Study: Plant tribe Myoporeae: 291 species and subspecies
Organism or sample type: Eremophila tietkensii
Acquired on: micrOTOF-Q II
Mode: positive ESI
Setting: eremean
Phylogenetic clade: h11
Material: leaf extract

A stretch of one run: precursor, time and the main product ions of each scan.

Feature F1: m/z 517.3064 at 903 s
#mass/charge  RelativeIntensity
481.2866  13
464.3003  8
463.2787  15
435.2870  18
417.2732  8
397.2213  8
379.2279  11
363.2307  7
361.2119  8
327.1637  7
299.1635  24
289.1901  7
281.1467  17
271.1712  9
247.1262  10
199.1472  10
189.1626  9
181.1219  40
163.1116  26
149.0578  13
139.0738  7
135.1193  32
125.0596  100
121.1028  8
95.0861  16
83.0488  77
81.0707  11
79.0545  13

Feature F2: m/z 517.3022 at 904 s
#mass/charge  RelativeIntensity
482.2993  11
481.2856  16
463.2772  18
445.2692  11
435.2878  18
417.2860  9
407.2991  11
379.2261  9
299.1653  14
281.1560  9
271.1688  18
249.1407  9
247.1309  9
201.1634  13
199.1394  9
181.1188  58
175.1502  17
163.1120  27
149.0603  11
139.0760  10
137.1305  14
135.1149  34
126.0660  15
125.0595  100
109.1010  9
95.0832  13
83.0483  94
81.0692  18

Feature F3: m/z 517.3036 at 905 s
#mass/charge  RelativeIntensity
499.3425  11
481.3142  16
464.2812  10
463.2838  10
445.2615  12
436.2932  10
389.2854  10
353.2477  9
345.2014  10
300.1685  9
299.1656  11
271.1639  12
255.1829  11
249.1456  9
247.1351  19
235.1677  20
217.1553  8
189.1627  15
181.1227  37
165.1304  10
163.1114  36
137.1283  21
135.1155  46
125.0586  86
109.1009  9
95.0897  11
83.0477  100
81.0702  15

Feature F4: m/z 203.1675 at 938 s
#mass/charge  RelativeIntensity
161.1300  8
147.1161  36
135.1221  8
134.1025  10
133.1008  40
123.1191  8
121.1037  17
120.0960  6
119.0851  51
117.0708  6
116.0575  7
109.0990  22
107.0860  18
106.0739  10
105.0710  100
96.0872  9
95.0842  32
93.0698  17
91.0537  26
81.0699  30
79.0555  17
77.0401  6
69.0709  9
67.0540  15

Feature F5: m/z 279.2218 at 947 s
#mass/charge  RelativeIntensity
187.1480  4
173.1308  10
159.1183  4
149.1152  5
149.0902  4
137.1338  5
135.1191  8
131.0901  4
123.1206  11
121.0983  11
119.0898  6
109.1026  27
109.0644  4
107.0847  8
96.0888  8
95.0859  75
94.0692  7
93.0724  15
91.0535  5
83.0857  4
83.0515  4
82.0731  4
81.0690  100
80.0548  4
79.0542  8
71.0423  4
69.0688  10
67.0534  73

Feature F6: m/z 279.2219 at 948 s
#mass/charge  RelativeIntensity
195.1365  4
173.1281  5
149.1329  12
141.0975  5
138.1799  4
137.1349  7
135.1141  15
131.0844  8
123.1160  6
121.0992  9
119.0909  6
109.1006  25
107.0852  12
105.0685  4
96.0926  6
95.0854  63
93.0701  13
91.0534  6
83.0938  4
83.0480  4
81.0699  100
79.0538  15
69.0702  5
67.0537  67
65.0403  8

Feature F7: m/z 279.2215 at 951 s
#mass/charge  RelativeIntensity
151.1522  6
141.0956  5
135.1311  6
131.0847  10
129.0977  5
123.1179  7
109.1028  20
105.0700  11
95.0850  63
93.0697  17
83.0864  7
81.0693  100
79.0578  12
68.0641  6
67.0546  46

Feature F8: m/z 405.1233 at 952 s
#mass/charge  RelativeIntensity
273.0752  17
255.0637  11
228.0797  5
227.0721  30
199.0721  12
171.1357  5
154.0168  6
153.0150  12
119.0933  5
106.0730  10
105.0696  100
91.0579  13
77.0413  4

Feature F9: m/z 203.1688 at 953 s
#mass/charge  RelativeIntensity
162.1381  5
161.1329  18
159.1152  10
148.1191  9
147.1154  51
145.0990  18
134.1075  6
133.1003  31
131.0877  5
123.1137  6
122.1073  5
121.1019  15
120.0906  10
119.0848  40
117.0710  13
109.1011  19
107.0870  13
106.0745  10
105.0716  100
95.0848  47
93.0709  19
91.0529  40
81.0689  22
79.0529  13
78.0454  4
77.0397  5
69.0683  13
67.0530  13

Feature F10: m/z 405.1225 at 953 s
#mass/charge  RelativeIntensity
274.0792  4
273.0764  14
255.0629  12
228.0730  3
227.1579  3
227.0697  28
199.0756  6
154.0353  3
153.0723  3
153.0188  22
133.0634  3
106.0735  10
105.1149  4
105.0705  100
91.0544  9
79.0626  3

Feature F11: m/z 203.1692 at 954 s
#mass/charge  RelativeIntensity
175.1489  4
161.1328  11
160.1235  4
159.1193  5
148.1193  6
147.1164  48
145.1028  13
135.1150  4
134.1041  5
133.1011  39
131.0848  11
121.1020  8
120.0908  8
119.0860  43
117.0693  5
109.1010  22
107.0865  19
106.0720  7
105.0699  100
95.0862  24
93.0701  19
91.0550  43
83.0849  5
81.0698  17
79.0547  14
77.0389  6
69.0708  9
67.0543  14

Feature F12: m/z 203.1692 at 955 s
#mass/charge  RelativeIntensity
175.1463  3
161.1315  14
160.1222  4
159.1167  5
148.1220  7
147.1169  54
145.1022  8
135.1192  3
134.1054  4
133.1010  33
131.0865  9
121.1010  13
120.0900  5
119.0857  46
117.0708  5
109.1012  17
107.0856  15
106.0738  10
105.0702  100
95.0862  31
93.0699  21
92.0588  3
91.0547  40
81.0700  23
79.0542  15
77.0383  5
69.0705  7
67.0535  18

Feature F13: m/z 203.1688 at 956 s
#mass/charge  RelativeIntensity
175.1498  4
161.1328  12
160.1249  4
159.1185  4
148.1213  6
147.1165  51
145.1017  11
135.1161  4
134.1077  4
133.1013  37
131.0854  9
121.1011  10
120.0911  4
119.0854  48
117.0707  6
109.1011  17
107.0857  16
106.0736  8
105.0699  100
95.0853  27
93.0700  18
92.0584  4
91.0542  39
81.0699  24
79.0537  17
77.0379  5
69.0694  10
67.0542  18

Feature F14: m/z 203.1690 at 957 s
#mass/charge  RelativeIntensity
175.1468  4
161.1319  14
160.1241  5
159.1167  4
148.1213  7
147.1168  50
145.1004  11
135.1154  4
134.1059  4
133.1009  43
131.0855  8
123.1169  3
121.1013  10
120.0889  5
119.0858  49
117.0693  8
109.1012  17
107.0853  15
106.0738  8
105.0699  100
95.0858  24
93.0699  18
91.0545  38
81.0701  23
79.0537  16
77.0385  4
69.0695  10
67.0540  16

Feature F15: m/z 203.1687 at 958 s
#mass/charge  RelativeIntensity
175.1491  4
161.1323  13
160.1247  4
159.1177  4
148.1202  6
147.1162  52
145.1008  10
135.1168  3
134.1039  4
133.1011  41
131.0855  7
123.1169  4
121.1007  10
120.0898  4
119.0853  52
117.0705  5
109.1010  15
107.0858  14
106.0733  8
105.0702  100
95.0859  23
93.0701  19
91.0545  36
81.0697  24
79.0543  14
77.0385  5
69.0694  10
67.0539  15

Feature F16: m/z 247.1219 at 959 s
#mass/charge  RelativeIntensity
158.0590  4
149.0534  7
147.0848  16
129.0976  5
129.0714  7
121.1013  19
119.0881  10
109.0674  5
105.0718  5
97.0644  7
96.0153  4
95.0140  100
83.0478  40
81.0679  7
79.0575  8
69.0328  6

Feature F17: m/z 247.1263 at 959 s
#mass/charge  RelativeIntensity
147.0779  17
137.0898  3
129.0644  4
123.0323  4
121.1053  9
119.0815  8
105.0712  4
96.0163  3
95.0132  100
93.0695  6
83.0491  29
79.0537  6

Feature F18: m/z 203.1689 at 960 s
#mass/charge  RelativeIntensity
175.1477  4
161.1317  14
160.1248  4
159.1161  3
148.1209  5
147.1168  43
145.1013  9
135.1161  3
134.1050  3
133.1010  33
131.0853  7
123.1166  3
121.1012  10
120.0895  4
119.0857  46
117.0700  5
109.1012  15
107.0860  13
106.0739  7
105.0701  100
95.0858  22
93.0702  18
91.0543  35
81.0695  21
79.0541  14
77.0383  4
69.0693  10
67.0542  13

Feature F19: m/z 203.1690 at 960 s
#mass/charge  RelativeIntensity
175.1471  3
161.1327  12
160.1228  5
159.1155  5
148.1218  5
147.1167  54
145.1008  10
135.1161  4
134.1033  3
133.1007  38
131.0850  8
123.1174  3
121.1005  11
120.0892  6
119.0855  51
117.0697  6
109.1012  18
107.0851  18
106.0744  7
105.0701  100
95.0856  24
93.0700  17
91.0545  37
81.0695  23
79.0540  15
77.0385  4
69.0697  10
67.0543  17

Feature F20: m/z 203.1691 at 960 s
#mass/charge  RelativeIntensity
175.1476  4
162.1371  3
161.1319  12
160.1255  4
159.1161  5
148.1203  6
147.1167  55
145.1022  8
135.1159  4
134.1050  4
133.1013  41
131.0852  8
121.1010  12
120.0895  4
119.0857  55
117.0707  6
109.1011  18
107.0850  15
106.0736  8
105.0702  100
95.0855  26
93.0704  19
91.0548  38
81.0696  25
79.0542  14
77.0392  5
69.0696  10
67.0546  17

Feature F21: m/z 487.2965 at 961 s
#mass/charge  RelativeIntensity
315.1558  23
297.1643  14
287.1571  11
264.1702  13
263.1627  78
245.1561  39
233.1200  13
227.1465  31
217.1587  27
205.1246  11
203.1354  19
199.1497  15
191.0692  13
189.1678  13
185.1317  21
181.1236  39
175.1468  24
163.1093  18
137.1324  13
135.1170  47
133.0994  14
126.0633  12
125.0587  100
119.0839  23
109.0639  11
95.0841  35
83.0480  69
81.0706  17

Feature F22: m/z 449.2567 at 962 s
#mass/charge  RelativeIntensity
297.1792  7
295.1318  21
293.1587  7
277.1209  5
247.1434  11
219.1773  6
198.0619  9
197.0603  63
163.1098  11
125.0624  6
83.0492  100

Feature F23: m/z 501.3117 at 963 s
#mass/charge  RelativeIntensity
466.3047  13
465.2911  22
447.2876  21
419.2988  20
367.2150  15
365.2405  18
329.1802  27
311.1631  13
259.1647  11
249.1470  13
235.1663  14
217.1608  14
203.1424  14
199.1548  12
181.1206  28
175.1466  18
165.0923  12
163.1089  26
147.1155  16
135.1159  37
133.1005  18
125.0602  73
121.1018  14
109.1002  22
95.0882  17
93.0719  13
83.0497  100
81.0691  18

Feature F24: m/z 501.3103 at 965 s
#mass/charge  RelativeIntensity
465.2982  14
447.2952  12
429.2611  12
420.3011  14
419.3042  13
409.2315  11
381.2449  11
367.2289  11
365.2416  23
363.2273  10
329.1758  17
311.1592  10
293.1125  10
245.1579  14
221.1572  13
189.1660  14
181.1198  19
177.0891  10
175.1478  11
163.1076  16
149.0959  10
147.1116  11
135.1179  22
125.0594  80
121.1020  21
109.0991  14
83.0486  100
81.0692  13

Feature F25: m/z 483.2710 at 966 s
#mass/charge  RelativeIntensity
430.2401  5
429.2575  8
391.2016  7
373.1745  8
363.2013  11
330.1378  8
329.1412  10
313.1300  6
311.1272  18
308.1346  7
307.1321  18
293.1166  18
283.1336  8
273.0757  13
265.1566  6
265.1187  8
263.1397  7
256.0721  10
255.0638  46
249.1333  6
227.0677  21
213.0664  6
137.1327  27
135.1084  6
121.0997  9
84.0522  7
83.0490  100
81.0695  13

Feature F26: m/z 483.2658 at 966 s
#mass/charge  RelativeIntensity
429.2354  6
411.2250  5
391.2023  7
373.1909  9
363.1945  7
345.1794  11
329.1352  10
327.1707  8
311.1231  20
308.1345  7
307.1339  26
293.1143  19
283.1303  9
273.0746  21
265.1279  8
263.1454  5
256.0691  10
255.0651  50
227.0667  15
211.0702  5
175.0019  9
138.1327  5
137.1339  21
121.1015  10
95.0866  8
84.0513  5
83.0488  100
81.0699  11

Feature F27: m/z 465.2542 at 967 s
#mass/charge  RelativeIntensity
391.1920  4
373.1703  6
363.2048  6
345.1842  9
329.1390  12
312.1261  4
311.1278  20
307.1299  28
293.1183  20
273.0767  14
265.1198  9
263.1355  6
256.0644  5
255.0644  51
229.0925  8
227.0688  17
213.0495  6
211.0757  4
175.0053  11
138.1364  6
137.1324  25
135.1181  4
125.0580  4
121.0996  14
95.0861  5
84.0527  6
83.0490  100
81.0712  7

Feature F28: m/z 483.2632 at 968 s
#mass/charge  RelativeIntensity
429.2406  7
391.1861  6
373.1694  5
364.1907  4
363.1926  8
345.1869  7
329.1411  8
327.1710  4
312.1368  5
311.1298  30
308.1429  5
307.1328  29
293.1169  16
283.1349  6
281.1538  5
273.0785  13
265.1269  6
263.1398  6
256.0694  10
255.0659  58
229.0821  7
227.0708  16
175.0011  11
137.1314  36
121.1032  12
84.0523  7
83.0493  100
81.0692  15

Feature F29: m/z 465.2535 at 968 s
#mass/charge  RelativeIntensity
391.1941  5
373.1797  6
363.2045  6
345.1836  10
329.1338  8
311.1262  19
308.1445  6
307.1320  24
293.1183  23
283.1262  5
279.1349  6
275.1095  5
273.0728  14
265.1213  10
256.0665  14
255.0646  46
229.0791  10
227.0697  16
213.0514  9
211.0729  7
175.0017  16
138.1313  6
137.1320  21
121.1002  9
95.0872  5
84.0532  6
83.0490  100
81.0712  11

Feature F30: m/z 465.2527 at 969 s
#mass/charge  RelativeIntensity
391.1833  5
373.1957  5
363.1935  10
345.1791  8
329.1370  6
327.1732  6
325.1428  5
312.1321  6
311.1290  19
308.1366  6
307.1378  20
293.1155  23
283.1376  7
273.0740  12
265.1230  8
256.0666  9
255.0621  49
229.0868  9
227.0694  22
213.0531  7
175.0035  13
137.1337  36
135.1156  7
121.1011  17
95.0879  7
84.0498  5
83.0494  100
81.0694  13

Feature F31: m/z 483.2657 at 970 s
#mass/charge  RelativeIntensity
429.2337  5
391.1916  6
373.1723  7
363.1952  6
347.1995  7
345.1881  5
329.1412  8
312.1285  5
311.1256  20
309.1329  5
307.1318  20
293.1187  12
283.1302  4
275.1026  4
273.0738  10
265.1216  9
256.0707  6
255.0639  51
229.0865  6
227.0679  15
175.0026  7
138.1369  5
137.1317  27
121.1007  13
95.0859  8
84.0538  5
83.0489  100
81.0697  11

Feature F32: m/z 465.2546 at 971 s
#mass/charge  RelativeIntensity
429.2471  7
373.1801  5
363.1940  6
345.1786  8
329.1385  10
311.1326  15
308.1343  6
307.1285  24
294.1111  8
293.1169  22
273.0755  17
265.1199  13
263.1441  4
256.0679  6
255.0642  46
229.0871  5
227.0707  21
211.0762  4
209.0495  5
175.0010  13
137.1337  28
135.1186  6
121.1034  10
95.0852  12
84.0499  8
83.0483  100
82.0715  5
81.0689  9

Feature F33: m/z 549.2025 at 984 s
#mass/charge  RelativeIntensity
532.2634  5
532.1956  14
531.2097  18
514.1741  6
513.1931  14
475.1292  6
455.2450  5
431.1531  6
377.0699  12
351.0920  16
349.0708  8
326.0857  7
325.0685  13
297.1038  7
285.0749  9
279.1713  5
181.1227  30
163.1104  7
139.0815  8
137.1330  6
135.1175  45
126.0623  9
125.0599  100
107.0845  10
95.0867  12
93.0694  5
83.0487  26
81.0739  9

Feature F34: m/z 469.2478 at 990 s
#mass/charge  RelativeIntensity
434.2386  7
433.2821  12
433.2390  11
369.1828  6
367.1782  6
316.1249  16
315.1205  100
278.0731  5
277.0692  13
260.1150  5
259.0640  38
231.1027  8
214.1007  5
213.0606  6
201.1677  8
187.1429  5
107.0861  6
83.0487  27

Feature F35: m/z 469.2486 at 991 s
#mass/charge  RelativeIntensity
452.2253  6
433.2431  7
414.1854  4
395.2134  6
367.1888  10
333.1375  5
316.1262  22
315.2643  5
315.2005  13
315.1221  100
305.1838  5
289.1814  4
277.0714  17
261.0679  5
260.0614  13
259.0634  38
237.1675  5
231.0672  9
217.1512  6
133.1187  5
125.0574  5
120.1040  5
107.0842  4
83.0500  38

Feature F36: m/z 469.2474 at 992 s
#mass/charge  RelativeIntensity
433.2469  10
369.2049  5
333.1372  5
323.1357  5
317.1228  8
316.1292  16
315.1221  100
297.1354  6
277.0680  9
260.0633  7
259.0640  39
231.0687  7
173.1452  4
83.0499  38

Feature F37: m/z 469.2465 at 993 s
#mass/charge  RelativeIntensity
453.2623  7
451.2430  9
433.2346  9
413.1980  6
377.2736  5
367.1937  8
356.2286  6
334.1200  5
333.1818  6
333.1281  6
316.1305  17
315.1266  100
279.0936  6
277.0687  19
259.0594  29
235.1502  6
231.0605  11
201.1449  7
161.1423  5
95.0947  6
83.0492  45
67.0573  6

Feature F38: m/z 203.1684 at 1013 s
#mass/charge  RelativeIntensity
161.1309  6
149.1327  6
147.1191  8
145.1032  4
135.1167  9
133.1093  7
132.0909  4
123.1127  5
121.1008  100
119.0841  18
117.0700  4
115.0562  4
109.1017  14
107.0857  29
106.0757  3
105.0715  21
105.0420  3
95.0843  22
94.0748  5
93.0701  80
91.0561  14
83.0858  4
81.0702  61
79.0535  20
77.0390  15
69.0706  10
67.0551  11

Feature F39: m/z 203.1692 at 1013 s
#mass/charge  RelativeIntensity
163.1448  2
161.1392  3
149.1329  9
148.1261  5
147.1155  4
145.0951  3
135.1148  8
134.1007  2
133.1032  6
123.1155  7
121.1008  100
119.1269  3
119.0863  22
109.1023  7
107.0863  20
106.0761  2
105.0696  30
97.1031  3
95.0857  23
93.0706  62
91.0529  28
83.0849  4
81.0697  46
79.0543  20
77.0378  6
69.0691  12
67.0540  8
65.0358  2

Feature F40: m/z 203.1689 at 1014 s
#mass/charge  RelativeIntensity
163.1435  3
161.1333  3
149.1299  17
147.1222  17
135.1163  14
133.1035  16
131.0853  3
123.1187  9
122.1044  3
121.1012  100
119.0855  15
109.1017  16
107.0849  27
106.0728  6
105.0690  28
97.0998  4
95.0852  34
93.0712  76
91.0538  24
83.0866  5
81.0698  58
79.0534  28
77.0361  6
69.0706  15
67.0529  13

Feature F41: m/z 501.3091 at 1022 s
#mass/charge  RelativeIntensity
465.2922  21
447.2920  17
437.2812  12
419.2988  12
409.2355  12
365.2824  15
353.2480  15
337.2560  12
329.1715  14
283.1620  22
259.1646  11
249.1483  16
235.1642  17
217.1565  14
213.1575  12
193.0801  11
189.1680  17
181.1204  42
165.0899  22
163.1118  11
147.1139  14
135.1158  42
125.0593  100
121.0978  17
95.0857  11
93.0683  11
83.0495  94
81.0708  22

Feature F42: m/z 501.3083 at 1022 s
#mass/charge  RelativeIntensity
466.2962  11
465.2926  31
447.3107  15
429.2722  17
419.2873  13
409.3158  10
391.2475  12
381.2382  12
365.2429  30
329.1794  14
283.1673  16
251.1589  17
249.1503  14
235.1821  10
217.1558  11
189.1626  12
181.1228  56
175.1454  12
165.0875  24
163.1113  20
135.1164  53
131.0782  10
125.0593  100
121.0998  13
109.1003  18
95.0837  30
83.0485  97
81.0695  17

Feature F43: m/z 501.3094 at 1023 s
#mass/charge  RelativeIntensity
465.3016  31
409.2347  10
381.2480  15
367.2323  13
365.2596  18
363.2338  13
329.1750  14
311.1605  11
283.1701  12
265.1565  12
259.1708  12
249.1459  20
235.1665  14
231.1367  13
217.1503  11
189.1594  11
181.1245  34
175.1465  12
165.0876  21
163.1130  15
139.0762  12
135.1170  35
126.0609  12
125.0590  100
109.1045  17
107.0869  11
95.0854  19
83.0491  96

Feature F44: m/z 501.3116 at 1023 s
#mass/charge  RelativeIntensity
466.2896  9
465.2941  21
447.2856  15
419.2953  11
381.2439  15
365.2510  20
363.2290  10
329.1740  16
311.1599  16
283.1669  13
259.1717  9
249.1459  17
235.1703  11
219.1338  10
203.1398  12
189.1673  10
181.1254  31
175.1098  8
165.0938  18
163.1123  24
135.1177  29
133.1019  9
125.0582  88
109.1016  13
95.0856  19
84.0539  9
83.0490  100
81.0689  13

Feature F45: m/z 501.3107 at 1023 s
#mass/charge  RelativeIntensity
465.2948  28
447.2828  36
419.2931  12
410.2317  10
409.2361  17
381.2453  10
365.2506  23
329.1709  12
311.1668  14
283.1669  15
259.1708  14
255.1669  10
249.1420  22
213.1622  13
189.1626  14
185.1324  16
181.1226  42
175.1485  12
165.0906  18
163.1136  29
145.0990  10
135.1171  32
125.0587  97
95.0870  20
93.0721  12
83.0489  100
81.0744  13
79.0521  10

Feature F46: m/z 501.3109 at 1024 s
#mass/charge  RelativeIntensity
466.3274  12
465.3002  26
437.3116  11
409.2358  15
381.2431  17
365.2553  23
329.1786  10
311.1590  18
283.1658  14
249.1466  19
235.1723  14
217.1601  11
193.0870  12
189.1600  17
185.1288  10
181.1241  32
165.0914  19
163.1068  11
147.1146  15
135.1144  41
133.1036  14
125.0588  93
121.1017  10
109.1004  16
107.0855  10
95.0859  17
83.0482  100
81.0707  11

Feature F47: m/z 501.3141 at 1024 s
#mass/charge  RelativeIntensity
466.3141  11
465.3011  23
419.2975  18
381.2397  16
365.2466  27
363.2292  13
329.1849  13
283.1714  13
249.1508  26
231.1420  14
217.1575  23
213.1589  12
193.0846  12
189.1612  14
181.1230  38
165.0899  19
163.1120  22
137.1284  12
135.1155  48
135.0767  12
126.0608  14
125.0599  88
121.1010  16
109.1033  14
107.0823  15
95.0856  18
83.0503  100
81.0699  17

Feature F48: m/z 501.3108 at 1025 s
#mass/charge  RelativeIntensity
466.2961  10
465.2976  18
447.2837  13
419.3004  15
409.2440  18
381.2325  17
365.2465  15
363.2282  10
329.1698  18
311.1689  13
283.1696  17
251.1593  11
249.1514  20
217.1583  13
203.1572  10
189.1593  19
182.1182  12
181.1231  37
175.1471  18
163.1109  15
135.1188  31
133.0998  20
125.0595  100
121.1001  10
109.1016  13
95.0839  23
83.0495  92
81.0678  10

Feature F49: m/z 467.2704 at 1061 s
#mass/charge  RelativeIntensity
394.2156  6
393.1982  9
376.1939  12
375.1886  7
365.2176  7
347.2038  11
339.1705  8
331.1549  7
313.1419  12
311.1707  6
310.1521  6
295.1347  14
293.1522  19
267.1444  6
265.1619  10
263.1522  10
257.0822  32
231.0785  6
229.0855  20
211.0717  6
207.1031  7
201.1628  6
196.1631  7
183.1240  6
149.0174  6
135.1170  11
84.0540  6
83.0488  100

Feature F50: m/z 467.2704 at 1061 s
#mass/charge  RelativeIntensity
394.2546  6
394.2082  6
393.2025  13
375.1912  16
365.2026  6
331.1489  10
313.1494  11
309.1772  9
295.1304  26
293.1504  18
291.1363  7
277.1131  8
275.1350  7
275.0894  10
267.1355  5
265.1546  18
259.0845  5
258.0963  8
257.0789  37
229.0857  20
227.1718  5
213.0990  13
211.0864  7
189.0880  7
139.0695  5
135.1182  7
121.0998  6
83.0490  100

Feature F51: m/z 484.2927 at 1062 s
#mass/charge  RelativeIntensity
431.2582  13
394.2148  7
393.2037  25
375.1884  12
365.2121  7
337.1513  9
331.1450  9
330.1934  7
313.1356  15
309.1484  10
296.1351  13
295.1297  17
293.1530  12
293.0991  8
276.1038  7
263.1440  8
258.0836  8
257.0850  13
229.0849  22
213.0952  12
201.1587  19
131.0778  7
125.0577  15
121.1008  9
95.0882  7
84.0532  7
83.1053  7
83.0503  100
